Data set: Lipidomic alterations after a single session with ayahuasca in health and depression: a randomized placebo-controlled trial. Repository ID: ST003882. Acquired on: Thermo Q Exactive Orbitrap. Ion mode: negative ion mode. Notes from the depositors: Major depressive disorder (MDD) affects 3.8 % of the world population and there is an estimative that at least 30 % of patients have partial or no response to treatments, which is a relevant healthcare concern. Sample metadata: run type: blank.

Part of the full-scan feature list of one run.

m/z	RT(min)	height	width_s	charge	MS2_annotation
426.8795	0.13	5.1e5	7	1
348.9024	0.14	1.0e6	9	1
252.9146	0.15	6.6e5	5	-
141.0168	0.19	1.8e6	4	-
137.0274	0.20	5.3e5	13	-
520.8436	0.28	5.2e5	19	1
442.8664	0.30	2.2e6	19	-
194.9058	0.30	1.4e6	16	-
444.8632	0.30	1.0e6	17	-
137.0274	0.30	6.2e5	4	-
346.8785	0.35	2.1e6	21	-
328.9588	0.38	1.2e6	23	1
412.8738	0.38	1.1e6	20	-
424.8560	0.38	6.1e5	21	1
235.9534	0.39	3.4e6	20	-
414.8706	0.39	5.8e5	17	-
550.7689	0.39	4.7e5	25	1
272.8833	0.39	4.1e5	17	-
295.9201	0.41	5.6e5	17	-
347.8781	0.41	4.8e5	20	-
313.9308	0.49	7.8e6	17	-
314.9281	0.49	1.4e6	191	-
469.8852	0.49	8.3e5	14	-
391.9081	0.50	3.2e6	16	1
315.9272	0.50	8.6e5	21	-
373.8974	0.50	7.6e5	15	-
137.0275	0.52	5.3e5	113	-
355.9777	0.57	7.1e5	23	-
380.0324	0.59	6.7e5	19	1	C16H9F3N3O3S-
434.8610	0.62	5.5e5	44	-
279.9177	0.75	1.9e8	4	1
582.8246	0.75	2.7e6	4	1
146.9597	0.75	1.1e6	4	-
171.9810	0.75	4.6e5	4	-
139.0070	0.76	5.4e6	4	1	C3H7O4S-
223.9845	0.76	2.7e6	4	-
200.9450	0.76	1.4e6	6	-
178.9631	0.76	7.8e5	5	-
282.9480	0.77	6.0e5	6	-
142.0201	0.81	3.0e6	9	-
127.0012	0.81	1.9e6	9	-
141.0531	0.81	5.1e5	38	-
245.1392	0.82	6.3e5	5	1
141.0114	0.82	5.4e5	9	-
531.3285	0.83	6.9e5	5	1
242.1760	0.87	4.7e5	4	-	C13H24NO3-
293.1758	0.88	2.8e6	4	1
254.9610	0.92	2.2e6	138	-
127.0014	0.92	1.7e6	4	-
374.8943	0.92	8.0e5	179	-
414.8868	0.92	4.3e5	98	1
387.0260	0.97	6.1e5	32	-
142.0201	0.98	3.0e6	7	-
127.0012	0.98	2.1e6	16	-
305.0231	0.98	2.0e6	34	1
119.9469	0.98	1.3e6	76	-
141.0113	0.99	4.7e5	17	1
438.1767	1.03	2.1e6	4	1
421.1866	1.03	4.8e5	4	1
141.0215	1.03	4.4e5	19	-
435.2022	1.04	1.2e7	4	1	C23H31O8-
411.1577	1.04	2.7e6	4	1
141.0117	1.07	4.3e5	8	-
477.2127	1.08	5.6e6	5	1
453.1684	1.08	7.2e5	6	1
480.1871	1.08	4.8e5	4	-
142.0201	1.09	3.0e6	11	1
141.0112	1.11	4.9e5	22	-
793.3806	1.13	5.5e5	5	1
519.2232	1.15	5.8e5	5	1
719.3437	1.26	6.7e5	5	1
143.1076	1.32	1.3e6	24	-	C8H15O2-
339.1996	1.36	6.4e5	10	1
473.2177	1.40	6.6e5	6	1
156.9907	1.41	4.7e6	22	1
142.0201	1.41	2.2e6	4	-
573.3391	1.51	1.1e6	5	1
445.1994	1.53	1.8e6	6	1
448.1740	1.55	2.8e6	5	1
421.1551	1.55	1.5e6	5	1
143.1076	1.61	1.4e6	16	-	C8H15O2-
336.9638	1.89	4.8e5	14	1
141.0169	1.90	7.8e7	105	1
223.0198	1.90	4.0e6	7	1
305.0230	1.90	2.8e6	6	1
127.0012	1.90	2.4e6	10	-
116.9725	1.90	4.4e5	111	-
387.0259	1.92	9.1e5	5	1
396.9305	1.92	5.6e5	80	-
121.9440	1.93	4.4e5	166	-
146.9659	1.94	2.4e7	285	-
142.0201	2.19	1.9e6	10	-
127.0012	2.26	1.3e6	47	-
293.8910	2.81	4.4e5	136	-
311.9015	2.89	4.6e5	144	-
370.8685	3.02	9.0e5	142	1
143.1076	3.07	1.5e6	76	-	C8H15O2-
127.0012	3.12	1.2e6	92	-
301.1659	3.14	4.3e6	5	1
361.1871	3.14	4.2e6	5	1
119.9470	3.15	1.1e6	156	-
209.9689	3.18	6.7e5	289	-
169.9287	3.25	1.4e6	286	-
167.9316	3.26	4.2e6	286	-
355.9777	3.28	5.5e5	179	-
456.9952	3.36	9.7e5	49	-
216.9941	3.41	4.5e5	39	-
201.0254	3.42	2.7e7	27	1
236.9921	3.42	4.3e6	25	-
374.9920	3.42	3.2e6	39	1
359.0146	3.42	2.7e6	17	1
283.0285	3.42	2.6e6	27	1
220.9958	3.42	1.7e6	78	1
187.0098	3.42	1.1e6	26	-
441.0175	3.42	4.9e5	23	1
343.0368	3.42	4.3e5	14	1
394.9811	3.42	4.2e5	17	1
360.9765	3.42	4.2e5	39	-
254.9485	3.44	2.2e6	28	-
238.9894	3.44	6.5e5	23	-
237.9923	3.44	6.4e5	25	-
270.9260	3.44	6.3e5	64	-
256.9458	3.44	4.6e5	24	-
217.0138	3.46	5.0e5	87	-
217.0117	3.46	4.2e5	48	-
364.8889	3.51	6.7e5	167	1
218.9991	3.51	5.1e5	52	-
255.9486	3.51	4.5e5	25	-
203.0295	3.51	4.4e5	16	-
235.9535	3.53	1.2e6	207	-
391.9081	3.55	1.1e6	156	-
313.9308	3.63	2.8e6	188	-
288.9089	3.63	1.0e6	193	-
346.8784	3.63	4.3e5	160	-
286.9119	3.71	2.3e6	206	-
210.9316	3.76	8.3e5	359	-
361.2594	3.80	1.2e6	6	1	C19H37O6-
279.2329	5.21	5.5e5	86	-
389.2908	5.22	4.6e6	6	1
695.3119	5.22	5.4e5	5	1
124.9913	5.43	1.6e6	10	-
112.9856	5.43	1.4e6	3	-
353.0137	5.43	9.3e5	7	1
489.2475	5.43	8.9e5	9	-
380.0325	5.43	6.6e5	7	1
540.3212	5.43	5.5e5	7	-
389.2909	5.44	1.3e8	6	1
365.2462	5.44	1.5e7	5	1
375.2751	5.44	3.3e6	5	1
618.2987	5.44	4.7e5	7	1
441.2628	5.45	1.1e7	7	1
519.2787	5.47	1.0e6	7	1
355.0106	5.47	4.4e5	6	-
158.9754	5.48	6.3e5	11	-
391.9081	6.14	5.6e5	116	-
169.9287	6.43	1.2e6	118	-
209.9689	6.58	5.3e5	117	-
417.3221	7.11	2.5e6	7	1	C23H45O6-
146.9659	7.27	2.1e7	161	1
167.9316	7.27	3.8e6	118	-
353.0136	7.46	5.2e5	7	1
420.2968	7.46	4.5e5	7	1
417.3221	7.48	8.1e7	7	1
393.2777	7.48	9.1e6	6	1
403.3064	7.48	2.0e6	7	1
441.2629	7.49	9.3e6	7	1
519.2788	7.49	1.3e6	7	1
540.3210	7.49	6.8e5	7	1
618.2984	7.49	5.7e5	9	1
380.0327	7.49	4.5e5	10	-
683.5940	8.13	1.1e6	50	-
686.5686	8.13	5.5e5	48	1
546.2588	8.14	2.4e6	63	1
520.2411	8.14	5.3e5	48	-
659.5498	8.14	4.3e5	20	-
844.6079	8.20	7.9e5	47	-	PC 36:2, C44H84NO8P [M+CH3COO]-
465.4302	8.29	4.4e5	36	1
468.2816	8.31	4.3e7	82	1
491.2435	8.32	9.9e5	52	-
112.9856	8.34	2.5e6	77	-
531.2847	8.34	5.1e5	45	-
519.2397	8.35	1.6e6	79	-
490.2509	8.35	7.5e5	53	-
137.0274	8.35	4.6e5	4	-
437.2764	8.37	5.2e5	46	-
521.2369	8.38	7.3e5	50	-
279.2328	8.42	6.3e5	48	1
311.2954	8.42	4.6e5	42	-
506.2431	8.43	5.8e5	7	1
443.2471	8.45	3.9e6	6	1
489.2472	8.45	2.1e6	72	-
479.2240	8.45	9.2e5	7	1
503.2134	8.46	8.2e5	6	-
281.2485	8.46	7.9e5	51	-
465.0394	8.46	4.7e5	14	-
661.5256	8.53	1.0e6	37	-
547.3130	8.53	7.6e5	59	1
389.3092	8.54	1.0e7	60	1
459.3279	8.54	7.6e5	20	-
465.0452	8.54	4.1e5	8	-
520.2816	8.55	1.4e6	71	-
684.5971	8.55	5.6e5	48	-
465.3350	8.58	9.3e5	54	-
444.2626	8.59	2.7e6	75	-
521.2772	8.59	4.2e5	48	-
337.2359	8.59	4.1e5	47	-
519.2788	8.60	4.3e6	70	-
544.2863	8.60	9.8e5	57	-
662.5280	8.60	5.4e5	32	1
465.5727	8.61	4.6e5	5	-
445.3534	8.65	2.3e6	5	1
375.2934	8.65	4.4e5	49	-
509.3520	8.66	4.1e5	3	-
465.0392	8.71	5.5e5	17	1
468.3078	8.73	4.6e6	69	1
465.3419	8.73	1.9e6	71	-
619.3001	8.73	1.7e6	103	-
453.2883	8.73	1.2e6	67	-
690.5603	8.73	9.6e5	25	-
496.3125	8.73	8.5e5	114	-
639.2640	8.73	6.3e5	37	-
396.3476	8.76	5.2e5	6	-
618.2986	8.77	3.5e6	111	-
593.2768	8.77	1.9e6	100	1
592.2815	8.77	1.8e6	96	-
543.2294	8.77	8.0e5	40	1
365.2662	8.77	7.0e5	52	1
445.2575	8.77	6.5e5	45	-
466.3441	8.77	6.2e5	67	-
670.2972	8.77	5.4e5	56	1
854.5924	8.77	5.0e5	40	-
465.3073	8.78	2.8e8	71	1
441.2630	8.78	2.7e7	74	1
405.2860	8.78	7.6e6	71	1
452.2948	8.78	5.6e6	67	-
689.5576	8.78	1.5e6	43	-
603.2508	8.78	8.3e5	35	-
539.3248	8.78	7.1e5	40	-
465.5818	8.78	4.3e5	10	-
465.2798	8.85	1.4e6	62	1
466.2748	8.85	6.0e5	70	-
669.2956	8.94	1.3e6	48	-
483.2635	8.94	9.5e5	60	-
465.3516	8.95	7.5e5	64	-
853.5894	8.96	7.9e5	37	-
602.3097	8.96	4.9e5	73	-
467.3062	8.98	1.8e7	67	-
543.2846	8.98	2.6e6	64	-
494.3413	8.98	1.7e6	102	-
465.2727	8.98	1.7e6	70	-
465.5756	8.98	5.3e5	21	-
507.4776	8.98	5.1e5	25	1
465.2629	8.99	5.7e5	4	-
451.2919	9.00	1.7e7	72	-
479.3223	9.04	1.2e6	91	-
495.3367	9.05	5.4e5	40	-
564.3439	9.05	4.7e5	6	-
547.2960	9.11	4.3e5	23	-
615.3238	9.12	1.1e7	95	1
555.3027	9.12	2.5e6	95	-
620.2975	9.12	7.2e5	91	-
697.3268	9.12	4.2e5	50	-
493.3384	9.13	5.2e6	100	-
591.2796	9.13	4.3e6	99	-
601.3085	9.13	8.6e5	94	-
585.3310	9.13	5.8e5	44	-
545.2836	9.13	4.5e5	8	-
556.3042	9.28	1.0e6	93	-
618.3242	9.28	7.6e5	89	-
137.0274	9.28	4.4e5	16	-
557.3001	9.37	5.2e5	12	-
549.5251	9.80	4.5e5	27	-
670.5739	9.97	1.4e6	10	-
667.5995	9.99	3.0e6	15	1
643.5547	9.99	8.6e5	12	1
671.5777	10.01	5.8e5	12	-
840.5762	10.06	4.5e5	24	-
585.3296	10.11	6.1e5	7	1
510.3288	10.18	1.7e6	48	1
507.3541	10.20	1.5e7	29	1	C26H51O9-
483.3097	10.20	1.4e6	37	1
367.3580	10.24	6.3e5	24	1
353.0136	10.25	7.6e5	96	-
137.0274	10.31	5.6e5	23	-
377.0580	10.32	6.9e5	143	1
187.0098	10.32	5.3e5	57	-
311.9017	10.32	4.9e5	39	-
317.0368	10.34	1.4e6	147	-
292.9460	10.36	6.9e5	38	-
229.0380	10.37	5.1e5	159	-
434.8614	10.39	8.5e5	36	-
217.0128	10.39	5.1e5	42	-
451.2918	10.40	8.2e6	43	-
997.8291	10.40	9.4e5	7	1
968.8250	10.42	5.9e5	5	1
965.8507	10.43	1.5e6	6	1
390.3125	10.43	1.3e6	96	-
591.5722	10.43	1.0e6	15	-
941.8061	10.43	7.5e5	6	1
453.2888	10.43	6.0e5	18	-
561.2871	10.43	5.4e5	36	-
155.9469	10.43	5.0e5	46	-
687.3099	10.44	6.6e5	38	1
476.9844	10.44	5.9e5	53	-
801.2637	10.44	5.8e5	12	1
256.9460	10.44	4.3e5	18	-
741.2977	10.45	6.8e5	20	1
659.3708	10.45	4.4e5	21	-
232.9246	10.46	6.6e6	46	-
236.9922	10.46	2.9e6	53	-
310.9021	10.46	2.2e6	38	-
374.8944	10.46	1.7e6	42	-
284.9905	10.46	1.3e6	46	-
217.0391	10.46	1.0e6	78	-
233.9242	10.46	1.0e6	41	-
765.2868	10.46	6.3e5	15	1
465.3420	10.46	6.1e5	16	-
544.2866	10.46	6.1e5	31	-
390.9139	10.46	5.7e5	41	-
489.2477	10.46	5.7e5	36	-
643.3554	10.46	4.4e5	22	-
172.9578	10.48	8.6e6	49	-
389.3093	10.48	5.4e6	124	-
127.0013	10.48	2.9e6	53	-
292.8915	10.48	2.3e6	38	-
254.9486	10.48	1.9e6	46	-
208.9346	10.48	1.8e6	48	-
516.3012	10.48	1.5e6	24	1
412.8954	10.48	9.2e5	39	-
366.9934	10.48	8.8e5	45	-
543.2299	10.48	5.8e5	23	1
392.9053	10.48	5.7e5	31	-
293.8912	10.48	5.6e5	34	-
288.9090	10.48	5.3e5	43	-
592.5751	10.48	4.6e5	16	-
768.3155	10.48	4.4e5	14	1
765.3409	10.48	4.2e5	17	-
615.2704	10.49	7.7e5	26	1
675.2913	10.49	6.0e5	35	-
291.0076	10.49	4.3e5	28	-
537.3468	10.50	1.1e8	28	1
540.3213	10.50	1.5e7	36	1
523.3311	10.50	8.8e6	28	1
154.9473	10.50	4.6e6	48	-
477.3255	10.50	3.3e6	29	1
591.3181	10.50	2.5e6	26	1
452.2948	10.50	2.2e6	46	1
657.3711	10.50	1.8e6	18	-
543.2847	10.50	1.3e6	45	-
663.6290	10.50	5.8e5	5	-
603.2514	10.50	4.7e5	17	-
314.9157	10.50	4.5e5	36	-
674.3492	10.50	4.3e5	28	-
519.2400	10.51	1.4e6	30	-
414.8867	10.51	1.1e6	43	-
597.3493	10.51	8.8e5	14	1
318.9954	10.52	8.9e5	42	-
660.3458	10.52	7.9e5	12	1
633.3267	10.52	7.8e5	13	1
494.8992	10.52	4.9e5	47	-
513.3022	10.53	9.9e6	26	1
202.9874	10.53	4.7e6	63	-
540.3470	10.53	3.7e6	27	1
868.6078	10.53	9.0e5	29	-
537.3125	10.53	4.1e5	9	-
658.3731	10.55	1.1e6	19	-
520.2816	10.55	8.7e5	47	-
381.3737	10.55	8.4e5	13	-
496.8904	10.55	4.2e5	8	-
370.8688	10.56	7.6e5	28	-
474.8537	10.56	6.6e5	30	-
408.8699	10.56	5.8e5	36	-
490.8732	10.56	5.3e5	37	-
621.4732	10.56	4.2e5	6	-
441.2630	10.57	1.7e7	51	1
629.3402	10.57	9.5e5	30	-
210.9317	10.57	8.5e5	38	-
547.3127	10.57	7.4e5	28	1
375.9956	10.57	6.7e5	65	-
336.9643	10.57	6.3e5	43	-
520.2416	10.57	5.4e5	20	-
572.8221	10.57	4.2e5	9	-
300.0094	10.58	1.2e6	111	-
566.3802	10.58	9.7e5	26	-
406.2888	10.58	7.9e5	36	-
412.9503	10.58	4.8e5	33	-
561.4519	10.58	4.4e5	4	-
286.9120	10.59	1.1e6	53	-
673.3482	10.59	7.8e5	24	-
451.4520	10.59	6.4e5	11	-
483.2633	10.59	5.3e5	54	-
238.9895	10.59	5.2e5	26	-
360.9766	10.59	5.0e5	40	-
519.2790	10.61	2.2e6	57	-
521.2373	10.61	5.7e5	38	-
314.9278	10.62	2.3e6	46	1
237.9926	10.62	5.2e5	42	-
535.3858	10.62	4.6e5	26	-
274.9717	10.63	1.5e6	51	-
270.9260	10.63	1.1e6	45	-
